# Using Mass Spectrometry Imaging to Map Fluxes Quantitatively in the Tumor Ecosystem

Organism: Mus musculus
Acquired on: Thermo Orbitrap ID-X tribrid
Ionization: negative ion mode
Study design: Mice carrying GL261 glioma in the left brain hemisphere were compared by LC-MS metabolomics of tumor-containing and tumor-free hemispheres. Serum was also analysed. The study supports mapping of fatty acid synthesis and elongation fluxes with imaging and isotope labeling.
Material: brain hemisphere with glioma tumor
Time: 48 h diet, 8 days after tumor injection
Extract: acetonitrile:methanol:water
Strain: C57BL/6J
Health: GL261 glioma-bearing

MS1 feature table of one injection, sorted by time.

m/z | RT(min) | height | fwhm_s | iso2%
202.079 | 0.29 | 1.8e4 | 25 | -
173.496 | 0.46 | 5.1e3 | 12 | -
237.125 | 0.66 | 2.1e4 | 31 | -
169.098 | 0.66 | 9.7e3 | 8 | -
126.905 | 0.69 | 2.8e4 | 21 | -
104.043 | 0.69 | 1.9e4 | 14 | -
775.001 | 0.69 | 9.6e3 | 9 | -
101.024 | 0.72 | 2.4e4 | 21 | -
325.238 | 0.72 | 2.4e4 | 8 | -
355.264 | 0.72 | 2.2e4 | 10 | -
359.295 | 0.72 | 2.1e4 | 10 | -
81.808 | 0.72 | 1.1e4 | 8 | -
251.202 | 0.75 | 2.9e4 | 8 | -
241.072 | 0.75 | 2.7e4 | 7 | -
555.271 | 0.75 | 2.5e4 | 10 | -
73.294 | 0.75 | 2.2e4 | 7 | -
70.312 | 0.75 | 2.2e4 | 8 | -
335.295 | 0.75 | 1.9e4 | 10 | -
319.228 | 0.75 | 1.8e4 | 10 | -
165.041 | 0.75 | 1.7e4 | 20 | -
201.113 | 0.75 | 1.5e4 | 10 | -
74.991 | 0.75 | 1.5e4 | 19 | -
270.813 | 0.75 | 1.3e4 | 16 | -
209.155 | 0.75 | 1.1e4 | 13 | -
93.019 | 0.75 | 9.8e3 | 19 | -
229.144 | 0.78 | 2.8e4 | 7 | -
599.320 | 0.78 | 2.6e4 | 10 | -
193.123 | 0.78 | 2.1e4 | 8 | -
128.035 | 0.78 | 1.9e4 | 19 | -
279.197 | 0.78 | 1.9e4 | 8 | -
253.145 | 0.78 | 1.8e4 | 10 | -
243.197 | 0.78 | 1.7e4 | 7 | -
227.165 | 0.78 | 1.6e4 | 15 | -
229.181 | 0.78 | 1.6e4 | 7 | -
700.529 | 0.78 | 1.1e4 | 8 | -
351.218 | 0.80 | 2.4e4 | 8 | -
279.124 | 0.80 | 2.3e4 | 10 | -
223.028 | 0.80 | 1.9e4 | 7 | -
191.108 | 0.80 | 1.5e4 | 12 | -
343.191 | 0.80 | 1.5e4 | 10 | -
689.536 | 0.80 | 1.5e4 | 8 | -
251.165 | 0.80 | 1.0e4 | 8 | -
826.562 | 0.80 | 1.0e4 | 8 | -
153.092 | 0.83 | 2.9e4 | 8 | -
847.589 | 0.83 | 2.4e4 | 12 | -
894.588 | 0.83 | 1.8e4 | 8 | -
413.197 | 0.83 | 1.8e4 | 12 | -
277.166 | 0.83 | 1.8e4 | 10 | -
285.126 | 0.83 | 1.6e4 | 7 | -
401.290 | 0.83 | 1.5e4 | 7 | -
213.015 | 0.83 | 1.3e4 | 7 | -
217.144 | 0.83 | 1.3e4 | 7 | -
200.010 | 0.83 | 9.8e3 | 7 | -
823.583 | 0.83 | 9.7e3 | 8 | -
77.970 | 0.83 | 9.7e3 | 19 | -
92.022 | 0.83 | 9.6e3 | 33 | -
726.545 | 0.83 | 9.2e3 | 8 | -
119.050 | 0.86 | 1.9e4 | 7 | -
239.060 | 0.86 | 1.8e4 | 10 | -
211.134 | 0.86 | 1.7e4 | 8 | -
285.207 | 0.86 | 1.6e4 | 7 | -
215.092 | 0.86 | 1.5e4 | 15 | -
201.150 | 0.86 | 1.3e4 | 8 | -
223.134 | 0.86 | 1.2e4 | 8 | -
241.145 | 0.86 | 1.2e4 | 8 | -
156.111 | 0.86 | 9.6e3 | 8 | -
75.962 | 0.86 | 9.3e3 | 7 | -
791.590 | 0.86 | 9.3e3 | 10 | -
154.087 | 0.86 | 6.9e3 | 14 | -
127.076 | 0.89 | 2.1e4 | 7 | -
196.025 | 0.89 | 1.8e4 | 5 | -
213.113 | 0.89 | 1.6e4 | 10 | -
217.108 | 0.89 | 1.6e4 | 19 | -
167.108 | 0.89 | 1.5e4 | 10 | -
121.029 | 0.89 | 1.5e4 | 12 | -
199.061 | 0.89 | 1.4e4 | 7 | -
205.108 | 0.89 | 1.4e4 | 5 | -
225.113 | 0.89 | 1.4e4 | 7 | -
245.140 | 0.89 | 1.2e4 | 7 | -
101.061 | 0.89 | 1.1e4 | 10 | -
243.124 | 0.89 | 1.0e4 | 8 | -
571.289 | 0.89 | 8.7e3 | 7 | -
231.124 | 0.89 | 7.4e3 | 7 | -
167.071 | 0.89 | 7.1e3 | 12 | -
149.061 | 0.92 | 2.4e4 | 7 | -
169.087 | 0.92 | 2.2e4 | 15 | -
172.989 | 0.92 | 2.1e4 | 7 | -
199.098 | 0.92 | 1.9e4 | 10 | -
226.181 | 0.92 | 1.6e4 | 7 | -
178.051 | 0.92 | 1.3e4 | 14 | -
193.087 | 0.92 | 1.1e4 | 7 | -
68.996 | 0.92 | 1.0e4 | 5 | -
228.161 | 0.92 | 1.0e4 | 9 | -
88.040 | 0.92 | 7.8e3 | 14 | -
191.128 | 0.95 | 2.6e4 | 5 | -
147.084 | 0.95 | 2.1e4 | 5 | -
843.561 | 0.95 | 1.5e4 | 10 | -
128.035 | 0.95 | 1.2e4 | 14 | -
174.987 | 0.95 | 1.1e4 | 9 | -
211.098 | 0.95 | 9.7e3 | 9 | -
207.012 | 0.95 | 9.6e3 | 9 | -
819.560 | 0.95 | 9.1e3 | 10 | -
134.061 | 0.95 | 8.8e3 | 7 | -
163.040 | 0.95 | 6.7e3 | 9 | -
99.045 | 0.95 | 6.1e3 | 14 | -
219.124 | 0.95 | 4.7e3 | 9 | -
182.046 | 0.95 | 4.7e3 | 10 | -
486.344 | 0.95 | 4.4e3 | 9 | -
137.024 | 0.97 | 2.8e4 | 9 | -
136.040 | 0.97 | 2.2e4 | 7 | -
185.082 | 0.97 | 2.2e4 | 12 | -
478.295 | 0.97 | 2.0e4 | 10 | -
93.001 | 0.97 | 2.0e4 | 9 | -
173.995 | 0.97 | 1.7e4 | 9 | -
436.283 | 0.97 | 1.5e4 | 9 | -
604.325 | 0.97 | 1.4e4 | 14 | -
772.531 | 0.97 | 1.1e4 | 10 | -
210.077 | 0.97 | 1.1e4 | 10 | -
267.114 | 0.97 | 9.5e3 | 10 | -
462.299 | 0.97 | 8.4e3 | 10 | -
750.544 | 0.97 | 8.0e3 | 29 | -
139.076 | 0.97 | 8.0e3 | 10 | -
481.247 | 0.97 | 6.7e3 | 10 | -
123.081 | 0.97 | 5.5e3 | 7 | -
170.082 | 0.97 | 5.4e3 | 9 | -
102.056 | 0.97 | 4.1e3 | 10 | -
235.119 | 0.97 | 3.4e3 | 7 | -
148.040 | 0.97 | 2.8e3 | 12 | -
117.019 | 0.97 | 2.6e3 | 12 | -
236.093 | 1.00 | 2.8e4 | 7 | -
468.239 | 1.00 | 2.1e4 | 10 | -
452.278 | 1.00 | 2.1e4 | 10 | -
540.331 | 1.00 | 1.4e4 | 10 | -
866.557 | 1.00 | 1.3e4 | 10 | -
151.076 | 1.00 | 1.3e4 | 7 | -
409.236 | 1.00 | 1.2e4 | 9 | -
481.750 | 1.00 | 1.2e4 | 9 | -
130.931 | 1.00 | 1.0e4 | 17 | -
580.326 | 1.00 | 9.6e3 | 10 | -
73.029 | 1.00 | 9.4e3 | 12 | -
464.315 | 1.00 | 7.2e3 | 12 | -
139.004 | 1.00 | 6.6e3 | 10 | -
132.929 | 1.00 | 6.2e3 | 15 | -
113.061 | 1.00 | 5.4e3 | 9 | -
568.362 | 1.00 | 4.8e3 | 14 | -
127.015 | 1.00 | 1.9e3 | 10 | -
112.052 | 1.03 | 2.3e4 | 23 | -
172.098 | 1.03 | 1.9e4 | 7 | -
135.045 | 1.03 | 1.4e4 | 9 | -
227.092 | 1.03 | 1.1e4 | 7 | -
201.077 | 1.03 | 1.0e4 | 10 | -
115.040 | 1.03 | 1.0e4 | 7 | -
886.557 | 1.03 | 1.0e4 | 9 | -
187.061 | 1.03 | 9.5e3 | 9 | -
151.040 | 1.03 | 7.9e3 | 19 | -
130.087 | 1.03 | 7.8e3 | 14 | -
154.999 | 1.03 | 7.2e3 | 5 | -
114.936 | 1.03 | 6.0e3 | 9 | -
849.606 | 1.03 | 5.8e3 | 26 | -
140.986 | 1.03 | 5.4e3 | 20 | -
169.051 | 1.03 | 5.2e3 | 10 | -
183.066 | 1.03 | 4.8e3 | 12 | -
457.248 | 1.03 | 3.6e3 | 9 | -
238.128 | 1.03 | 3.0e3 | 11 | -
307.166 | 1.03 | 1.8e3 | 14 | -
188.093 | 1.06 | 2.9e4 | 5 | -
83.025 | 1.06 | 2.7e4 | 5 | -
93.001 | 1.06 | 2.2e4 | 5 | -
78.959 | 1.06 | 2.2e4 | 10 | -
131.035 | 1.06 | 2.1e4 | 9 | -
161.082 | 1.06 | 2.1e4 | 10 | -
171.066 | 1.06 | 2.1e4 | 7 | -
159.066 | 1.06 | 2.0e4 | 9 | -
125.024 | 1.06 | 1.9e4 | 9 | -
189.077 | 1.06 | 1.8e4 | 7 | -
143.035 | 1.06 | 1.8e4 | 7 | -
99.009 | 1.06 | 1.8e4 | 5 | -
203.093 | 1.06 | 1.7e4 | 19 | -
192.067 | 1.06 | 1.7e4 | 9 | -
155.035 | 1.06 | 1.3e4 | 10 | -
173.045 | 1.06 | 1.3e4 | 7 | -
134.047 | 1.06 | 1.3e4 | 17 | -
127.040 | 1.06 | 1.0e4 | 5 | -
157.051 | 1.06 | 9.6e3 | 7 | -
142.051 | 1.06 | 9.4e3 | 7 | -
186.085 | 1.06 | 8.6e3 | 10 | -
233.103 | 1.06 | 8.2e3 | 9 | -
161.045 | 1.06 | 6.9e3 | 7 | -
229.108 | 1.06 | 6.9e3 | 10 | -
181.087 | 1.06 | 6.8e3 | 16 | -
213.077 | 1.06 | 6.0e3 | 14 | -
125.061 | 1.06 | 6.0e3 | 7 | -
141.019 | 1.06 | 5.9e3 | 11 | -
123.902 | 1.06 | 5.7e3 | 17 | -
111.045 | 1.06 | 5.7e3 | 5 | -
144.045 | 1.06 | 5.6e3 | 5 | -
245.103 | 1.06 | 5.4e3 | 9 | -
111.009 | 1.06 | 5.2e3 | 7 | -
231.087 | 1.06 | 5.2e3 | 12 | -
191.092 | 1.06 | 4.7e3 | 7 | -
229.072 | 1.06 | 4.4e3 | 9 | -
203.056 | 1.06 | 4.0e3 | 7 | -
141.056 | 1.06 | 3.9e3 | 9 | -
96.960 | 1.06 | 3.4e3 | 9 | -
184.061 | 1.06 | 3.4e3 | 5 | -
179.056 | 1.06 | 2.3e3 | 15 | -
159.030 | 1.09 | 1.1e4 | 5 | -
175.061 | 1.09 | 1.1e4 | 12 | -
169.098 | 1.09 | 8.6e3 | 7 | -
155.002 | 1.09 | 7.3e3 | 11 | -
116.934 | 1.09 | 6.7e3 | 9 | -
125.899 | 1.09 | 5.9e3 | 13 | -
632.170 | 1.09 | 4.7e3 | 7 | -
117.929 | 1.09 | 2.8e3 | 11 | -
170.997 | 1.12 | 4.1e3 | 11 | -
270.976 | 1.15 | 9.9e3 | 9 | -
91.029 | 1.15 | 9.9e3 | 15 | -
288.986 | 1.15 | 6.3e3 | 11 | -
187.072 | 1.15 | 4.5e3 | 7 | -
188.045 | 1.15 | 3.7e3 | 6 | -
143.916 | 1.15 | 3.3e3 | 9 | -
269.979 | 1.15 | 3.2e3 | 6 | -
256.086 | 1.15 | 3.0e3 | 11 | -
158.127 | 1.15 | 2.9e3 | 13 | -
114.020 | 1.15 | 2.3e3 | 13 | -
348.953 | 1.15 | 1.6e3 | 7 | -
154.947 | 1.18 | 2.4e4 | 17 | -
804.577 | 1.18 | 1.2e4 | 22 | -
767.543 | 1.18 | 6.9e3 | 40 | -
108.996 | 1.18 | 5.0e3 | 6 | -
802.559 | 1.18 | 2.7e3 | 11 | -
806.587 | 1.18 | 2.6e3 | 11 | -
232.925 | 1.18 | 2.6e3 | 17 | -
776.548 | 1.18 | 2.4e3 | 15 | -
779.564 | 1.18 | 2.3e3 | 13 | -
144.975 | 1.18 | 1.8e3 | 17 | -
172.958 | 1.21 | 2.3e4 | 17 | -
235.954 | 1.21 | 1.1e4 | 19 | -
146.046 | 1.21 | 3.2e3 | 17 | -
793.544 | 1.21 | 3.1e3 | 38 | -
208.935 | 1.21 | 2.5e3 | 19 | -
74.025 | 1.21 | 2.3e3 | 13 | -
173.957 | 1.21 | 2.1e3 | 19 | -
111.020 | 1.21 | 2.0e3 | 26 | -
157.051 | 1.24 | 2.4e4 | 11 | -
143.035 | 1.24 | 2.9e3 | 17 | -
155.947 | 1.24 | 2.5e3 | 17 | -
700.526 | 1.24 | 2.0e3 | 11 | -
811.534 | 1.24 | 1.6e3 | 21 | -
744.552 | 1.24 | 1.4e3 | 21 | -
716.524 | 1.27 | 2.4e3 | 36 | -
723.517 | 1.27 | 2.3e3 | 15 | -
87.004 | 1.27 | 1.5e3 | 15 | -
766.540 | 1.31 | 1.4e4 | 25 | -
748.529 | 1.31 | 6.6e3 | 33 | -
77.013 | 1.31 | 6.6e3 | 17 | -
195.906 | 1.31 | 4.7e3 | 15 | -
775.549 | 1.31 | 4.7e3 | 30 | -
738.508 | 1.31 | 3.3e3 | 24 | -
115.002 | 1.31 | 2.3e3 | 19 | -
894.585 | 1.31 | 2.2e3 | 17 | -
834.586 | 1.31 | 2.1e3 | 23 | -
858.524 | 1.31 | 1.9e3 | 23 | -
830.592 | 1.31 | 1.5e3 | 23 | -
855.598 | 1.31 | 1.4e3 | 17 | -
762.509 | 1.34 | 1.2e4 | 30 | -
870.589 | 1.34 | 6.6e3 | 34 | 27
71.014 | 1.34 | 5.6e3 | 13 | -
751.547 | 1.34 | 2.9e3 | 23 | -
789.526 | 1.34 | 2.1e3 | 17 | -
91.176 | 1.34 | 1.8e3 | 40 | -
118.927 | 1.34 | 1.5e3 | 13 | -
77.970 | 1.37 | 6.6e3 | 21 | -
272.884 | 1.37 | 5.3e3 | 32 | -
79.030 | 1.37 | 4.1e3 | 9 | -
198.954 | 1.37 | 3.8e3 | 19 | -
886.557 | 1.37 | 3.5e3 | 25 | -
255.229 | 1.37 | 3.4e3 | 26 | -
847.593 | 1.37 | 3.4e3 | 36 | -
158.127 | 1.37 | 2.2e3 | 19 | -
186.974 | 1.37 | 1.6e3 | 17 | -
850.609 | 1.37 | 1.4e3 | 30 | -
112.052 | 1.40 | 1.5e4 | 8 | -
85.030 | 1.40 | 8.0e3 | 13 | -
117.929 | 1.40 | 5.6e3 | 19 | -
143.108 | 1.40 | 5.0e3 | 21 | -
91.030 | 1.40 | 3.2e3 | 8 | -
110.993 | 1.40 | 1.4e3 | 17 | -
109.041 | 1.43 | 5.2e3 | 21 | -
78.967 | 1.43 | 4.8e3 | 19 | -
776.556 | 1.43 | 1.8e3 | 32 | -
109.996 | 1.43 | 1.6e3 | 21 | -
842.559 | 1.46 | 6.8e3 | 23 | -
255.229 | 1.46 | 6.8e3 | 13 | -
77.014 | 1.46 | 3.7e3 | 8 | -
763.515 | 1.46 | 3.4e3 | 23 | -
71.014 | 1.49 | 1.3e4 | 15 | -
100.933 | 1.49 | 4.8e3 | 10 | -
134.895 | 1.49 | 4.1e3 | 37 | -
804.580 | 1.49 | 3.2e3 | 15 | -
95.025 | 1.49 | 2.7e3 | 19 | -
121.041 | 1.53 | 2.9e4 | 36 | -
96.977 | 1.53 | 1.6e4 | 56 | -
75.962 | 1.53 | 1.4e4 | 56 | -
79.030 | 1.53 | 9.4e3 | 21 | -
130.944 | 1.53 | 8.3e3 | 8 | -
85.030 | 1.53 | 5.8e3 | 10 | -
870.580 | 1.53 | 4.7e3 | 21 | -
91.030 | 1.53 | 3.2e3 | 21 | -
129.092 | 1.53 | 2.0e3 | 13 | -
154.087 | 1.53 | 1.9e3 | 30 | -
100.926 | 1.53 | 1.9e3 | 17 | -
93.001 | 1.56 | 2.6e4 | 23 | 2
91.021 | 1.56 | 2.2e4 | 32 | -
92.022 | 1.56 | 8.3e3 | 21 | -
835.536 | 1.56 | 6.8e3 | 21 | -
101.061 | 1.56 | 6.0e3 | 21 | -
78.967 | 1.56 | 4.6e3 | 10 | -
99.020 | 1.56 | 2.8e3 | 19 | -
146.908 | 1.56 | 2.8e3 | 10 | -
138.020 | 1.56 | 2.7e3 | 19 | -
792.596 | 1.56 | 2.5e3 | 28 | -
867.552 | 1.56 | 2.5e3 | 13 | -
823.582 | 1.56 | 1.8e3 | 38 | -
894.590 | 1.56 | 1.7e3 | 17 | -
148.906 | 1.56 | 1.7e3 | 8 | -
90.010 | 1.56 | 1.6e3 | 23 | -
146.025 | 1.56 | 1.4e3 | 32 | -
95.980 | 1.59 | 2.4e4 | 58 | -
794.558 | 1.59 | 1.5e4 | 21 | 20
100.934 | 1.59 | 1.1e4 | 8 | -
114.934 | 1.59 | 7.9e3 | 10 | -
762.511 | 1.59 | 6.4e3 | 15 | -
818.557 | 1.59 | 6.2e3 | 15 | -
791.547 | 1.59 | 5.3e3 | 21 | -
848.606 | 1.59 | 5.3e3 | 23 | -
750.547 | 1.59 | 4.7e3 | 21 | -
846.591 | 1.59 | 3.7e3 | 21 | -
805.584 | 1.59 | 2.0e3 | 17 | -
789.581 | 1.59 | 2.0e3 | 19 | -
197.958 | 1.59 | 1.7e3 | 21 | -
238.109 | 1.59 | 1.5e3 | 23 | -
198.954 | 1.62 | 9.2e3 | 21 | -
774.548 | 1.62 | 5.7e3 | 23 | -
100.926 | 1.62 | 5.6e3 | 8 | -
792.545 | 1.62 | 5.3e3 | 13 | -
276.932 | 1.62 | 5.0e3 | 23 | -
767.546 | 1.62 | 3.9e3 | 19 | -
93.009 | 1.62 | 3.1e3 | 17 | -
722.516 | 1.62 | 3.1e3 | 25 | -
162.982 | 1.62 | 3.0e3 | 40 | -
772.532 | 1.62 | 2.9e3 | 19 | -
87.004 | 1.62 | 2.7e3 | 19 | -
130.087 | 1.62 | 2.7e3 | 19 | -
127.004 | 1.62 | 2.4e3 | 15 | -
160.044 | 1.62 | 2.2e3 | 11 | -
168.050 | 1.62 | 2.0e3 | 24 | -
738.511 | 1.62 | 2.0e3 | 15 | -
97.041 | 1.62 | 1.8e3 | 26 | -
138.987 | 1.62 | 1.8e3 | 11 | -
275.935 | 1.62 | 1.4e3 | 19 | -
132.970 | 1.62 | 1.4e3 | 11 | -
792.599 | 1.65 | 3.0e3 | 10 | -
133.991 | 1.65 | 2.8e3 | 11 | -
663.567 | 1.65 | 2.8e3 | 13 | -
68.996 | 1.65 | 2.6e3 | 21 | -
748.532 | 1.65 | 2.3e3 | 23 | -
149.047 | 1.65 | 1.9e3 | 38 | -
99.925 | 1.68 | 9.5e3 | 10 | -
790.543 | 1.68 | 9.0e3 | 11 | -
118.927 | 1.68 | 6.4e3 | 11 | -
849.610 | 1.68 | 2.7e3 | 21 | -
134.047 | 1.72 | 5.4e3 | 8 | -
500.279 | 1.72 | 5.2e3 | 13 | -
147.066 | 1.72 | 4.0e3 | 13 | -
866.560 | 1.72 | 3.2e3 | 10 | -
89.021 | 1.72 | 3.0e3 | 10 | -
843.563 | 1.72 | 2.7e3 | 8 | -
116.934 | 1.72 | 2.7e3 | 13 | -
97.931 | 1.72 | 2.3e3 | 17 | -
722.507 | 1.72 | 2.0e3 | 10 | -
237.092 | 1.72 | 1.8e3 | 11 | -
80.917 | 1.72 | 1.6e3 | 19 | -
480.311 | 1.75 | 1.9e4 | 13 | -
584.357 | 1.75 | 1.3e4 | 15 | -
834.533 | 1.75 | 9.9e3 | 9 | -
145.014 | 1.75 | 7.0e3 | 8 | -
100.926 | 1.75 | 6.5e3 | 9 | -
123.902 | 1.75 | 6.4e3 | 13 | -
582.342 | 1.75 | 5.7e3 | 17 | -
481.312 | 1.75 | 4.4e3 | 10 | -
159.066 | 1.75 | 4.2e3 | 15 | -
87.004 | 1.75 | 3.5e3 | 11 | -
125.900 | 1.75 | 2.8e3 | 22 | -
464.316 | 1.75 | 2.8e3 | 17 | -
96.970 | 1.75 | 2.7e3 | 24 | -
225.161 | 1.75 | 2.7e3 | 11 | -
80.965 | 1.75 | 2.6e3 | 19 | -
462.300 | 1.75 | 2.5e3 | 13 | -
150.056 | 1.75 | 2.4e3 | 26 | -
